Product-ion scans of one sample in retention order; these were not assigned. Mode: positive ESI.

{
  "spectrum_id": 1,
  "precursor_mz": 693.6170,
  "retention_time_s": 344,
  "data": [[153.0523, 4], [226.1026, 4], [391.3062, 4], [519.2433, 4], [634.1619, 4], [635.1562, 5], [675.5989, 14], [676.6101, 10], [677.5878, 6], [693.6158, 100]]
}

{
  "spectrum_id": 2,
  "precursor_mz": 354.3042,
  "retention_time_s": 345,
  "data": [[75.0253, 19], [77.0049, 34], [95.0166, 18], [99.0602, 16], [121.0690, 15], [129.0724, 24], [313.2963, 44], [331.3042, 100], [332.3027, 21], [333.3070, 14]]
}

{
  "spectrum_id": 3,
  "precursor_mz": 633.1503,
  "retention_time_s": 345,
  "data": [[223.0656, 3], [225.0615, 2], [283.0483, 2], [356.0719, 2], [357.0693, 3], [371.1075, 4], [372.1038, 4], [373.0987, 6], [374.1018, 2], [633.1520, 100]]
}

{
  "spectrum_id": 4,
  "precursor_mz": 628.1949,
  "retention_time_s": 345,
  "data": [[223.0652, 62], [225.0574, 17], [355.0700, 87], [356.0723, 50], [359.0325, 19], [371.1013, 100], [372.1033, 45], [373.0941, 17], [445.1164, 22], [447.1171, 19]]
}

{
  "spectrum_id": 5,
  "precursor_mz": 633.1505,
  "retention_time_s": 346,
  "data": [[162.9093, 2], [225.0559, 3], [356.0674, 3], [357.0693, 6], [359.0360, 3], [371.1066, 6], [372.1042, 3], [374.1013, 2], [631.4246, 2], [633.1508, 100]]
}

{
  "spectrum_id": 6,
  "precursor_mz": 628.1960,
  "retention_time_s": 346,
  "data": [[223.0646, 23], [285.0071, 21], [299.0588, 49], [341.0213, 24], [355.0695, 100], [356.0714, 49], [371.1048, 76], [372.1086, 53], [373.0958, 27], [429.0898, 35]]
}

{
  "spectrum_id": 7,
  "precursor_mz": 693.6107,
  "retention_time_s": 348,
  "data": [[239.1394, 3], [377.7694, 3], [416.0361, 3], [423.1896, 3], [675.5984, 12], [676.6163, 5], [677.5881, 3], [690.3251, 3], [691.4573, 5], [693.6159, 100]]
}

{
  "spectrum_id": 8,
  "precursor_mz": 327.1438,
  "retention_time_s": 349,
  "data": [[90.9820, 62], [131.8525, 56], [243.8813, 71], [256.2751, 95], [266.0381, 60], [279.9041, 60], [296.0464, 90], [299.0683, 100], [311.0734, 69], [313.0673, 58]]
}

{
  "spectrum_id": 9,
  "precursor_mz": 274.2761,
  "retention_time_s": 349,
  "data": [[80.9497, 9], [150.0641, 8], [177.0862, 5], [178.9013, 11], [212.2388, 12], [217.0493, 6], [256.2604, 5], [272.3337, 5], [274.2769, 100]]
}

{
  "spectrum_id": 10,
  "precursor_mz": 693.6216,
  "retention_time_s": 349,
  "data": [[331.3088, 4], [439.3261, 10], [633.1583, 5], [635.6896, 5], [675.6021, 14], [676.6106, 18], [677.5910, 7], [691.4753, 5], [691.5281, 5], [693.6178, 100]]
}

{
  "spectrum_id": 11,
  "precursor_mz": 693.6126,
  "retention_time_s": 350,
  "data": [[331.3085, 5], [381.2122, 4], [439.3191, 6], [524.9144, 8], [675.5950, 16], [676.6067, 10], [678.6215, 5], [679.6063, 5], [690.6300, 5], [693.6141, 100]]
}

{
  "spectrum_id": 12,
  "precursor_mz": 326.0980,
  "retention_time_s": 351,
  "data": [[80.9472, 6], [263.9076, 6], [270.1428, 8], [285.0914, 6], [295.1072, 8], [297.0583, 8], [311.0759, 15], [312.0764, 6], [324.1213, 6], [326.0961, 100]]
}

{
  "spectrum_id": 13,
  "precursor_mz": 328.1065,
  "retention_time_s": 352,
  "data": [[95.0189, 17], [162.9145, 24], [270.0433, 19], [297.0624, 31], [311.0688, 48], [314.1024, 26], [326.0950, 100], [326.1775, 19], [326.3441, 17], [326.3770, 35]]
}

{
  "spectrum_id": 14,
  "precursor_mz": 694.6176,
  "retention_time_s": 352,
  "data": [[151.0674, 8], [274.2695, 8], [507.0013, 8], [543.3057, 9], [632.8486, 8], [675.5992, 17], [676.6160, 14], [677.6099, 8], [692.5100, 10], [694.6165, 100]]
}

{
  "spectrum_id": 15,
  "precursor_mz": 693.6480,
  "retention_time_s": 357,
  "data": [[361.8005, 51], [400.9276, 43], [439.3152, 71], [443.0122, 51], [492.9945, 46], [563.0811, 46], [588.6460, 49], [675.6128, 100], [676.6281, 40], [677.5898, 62]]
}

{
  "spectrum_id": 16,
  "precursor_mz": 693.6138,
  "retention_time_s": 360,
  "data": [[264.8584, 5], [440.3189, 5], [470.8178, 5], [619.1543, 5], [675.5970, 18], [676.5980, 15], [677.5952, 11], [678.6077, 5], [691.4912, 5], [693.6141, 100]]
}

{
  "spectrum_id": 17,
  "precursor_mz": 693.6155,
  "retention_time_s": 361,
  "data": [[80.9471, 5], [145.9913, 5], [385.2406, 5], [675.6002, 28], [676.5723, 5], [676.6168, 12], [677.5983, 7], [680.5625, 5], [690.5271, 6], [693.6121, 100]]
}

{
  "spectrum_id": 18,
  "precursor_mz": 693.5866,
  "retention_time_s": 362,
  "data": [[129.9395, 27], [164.0845, 29], [184.8954, 24], [211.9097, 35], [439.3205, 40], [560.5283, 34], [675.5968, 59], [676.6013, 100], [677.5930, 36], [678.5850, 30]]
}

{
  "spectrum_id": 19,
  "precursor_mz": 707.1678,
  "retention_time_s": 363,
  "data": [[80.9481, 2], [224.0647, 2], [301.0723, 2], [342.0183, 2], [343.0208, 2], [355.0697, 2], [372.0963, 2], [373.1031, 3], [644.0001, 2], [707.1690, 100]]
}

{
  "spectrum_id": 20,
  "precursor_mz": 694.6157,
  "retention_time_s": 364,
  "data": [[190.9085, 9], [262.0364, 11], [272.8482, 9], [426.1365, 9], [439.3182, 25], [496.7942, 9], [675.6013, 29], [676.6149, 11], [677.5961, 11], [694.6208, 100]]
}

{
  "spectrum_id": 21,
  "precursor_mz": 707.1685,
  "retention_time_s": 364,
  "data": [[223.0637, 2], [355.0770, 1], [356.0715, 1], [357.0673, 2], [358.0714, 1], [371.1056, 2], [372.0975, 1], [373.1052, 3], [644.0276, 1], [707.1695, 100]]
}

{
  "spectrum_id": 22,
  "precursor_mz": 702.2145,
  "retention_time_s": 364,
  "data": [[223.0660, 60], [297.0847, 29], [299.0612, 34], [355.0714, 95], [356.0711, 24], [359.0262, 27], [371.1040, 100], [372.1079, 29], [429.0852, 37], [445.1242, 49]]
}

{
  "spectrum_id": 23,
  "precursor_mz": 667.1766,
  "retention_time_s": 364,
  "data": [[239.0983, 28], [299.0607, 14], [341.0201, 29], [355.0754, 60], [356.0735, 41], [359.0275, 71], [429.0894, 100], [430.0873, 35], [431.0891, 16], [496.2644, 21]]
}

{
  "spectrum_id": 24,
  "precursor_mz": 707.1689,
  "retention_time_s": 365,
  "data": [[267.0108, 2], [285.0119, 2], [300.0604, 1], [356.0748, 3], [357.0702, 3], [372.0950, 2], [373.1027, 2], [374.0988, 1], [431.0857, 1], [707.1704, 100]]
}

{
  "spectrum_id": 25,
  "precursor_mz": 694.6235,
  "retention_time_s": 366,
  "data": [[173.0730, 7], [311.2968, 8], [413.8517, 7], [427.8504, 7], [439.3168, 14], [560.5313, 9], [669.0200, 7], [675.5859, 14], [676.6108, 10], [694.6160, 100]]
}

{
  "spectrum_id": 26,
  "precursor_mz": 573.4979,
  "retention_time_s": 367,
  "data": [[194.8965, 11], [197.9312, 11], [222.9717, 12], [278.2065, 13], [290.9619, 11], [292.9056, 10], [380.9748, 10], [386.1924, 14], [457.2554, 12], [573.4963, 100]]
}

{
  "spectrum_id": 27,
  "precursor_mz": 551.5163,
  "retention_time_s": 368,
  "data": [[123.9408, 80], [132.0455, 74], [133.9806, 74], [138.9082, 76], [183.9592, 78], [195.0482, 96], [208.8964, 74], [280.2627, 85], [383.0305, 74], [535.5125, 100]]
}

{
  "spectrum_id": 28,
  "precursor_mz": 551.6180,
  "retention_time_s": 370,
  "data": [[198.1233, 73], [216.9287, 76], [251.0096, 96], [282.8252, 78], [297.2538, 98], [299.3101, 84], [299.3436, 73], [300.3078, 76], [355.0853, 100], [487.8147, 71]]
}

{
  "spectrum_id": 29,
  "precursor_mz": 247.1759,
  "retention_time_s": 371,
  "data": [[80.9468, 3], [118.9647, 2], [124.0470, 3], [124.0875, 100], [125.0906, 26], [165.1119, 5], [184.8891, 5], [185.8902, 3], [189.1181, 7], [206.1395, 5]]
}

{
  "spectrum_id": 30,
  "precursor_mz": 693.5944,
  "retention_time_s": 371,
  "data": [[475.1573, 30], [548.9877, 23], [576.9550, 27], [599.9830, 28], [663.1411, 24], [675.6127, 93], [676.6011, 100], [677.6071, 26], [690.4932, 23], [691.3575, 25]]
}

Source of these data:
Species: Homo sapiens
MS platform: maXis
Run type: standard
Study: DrugMetabolism
Repository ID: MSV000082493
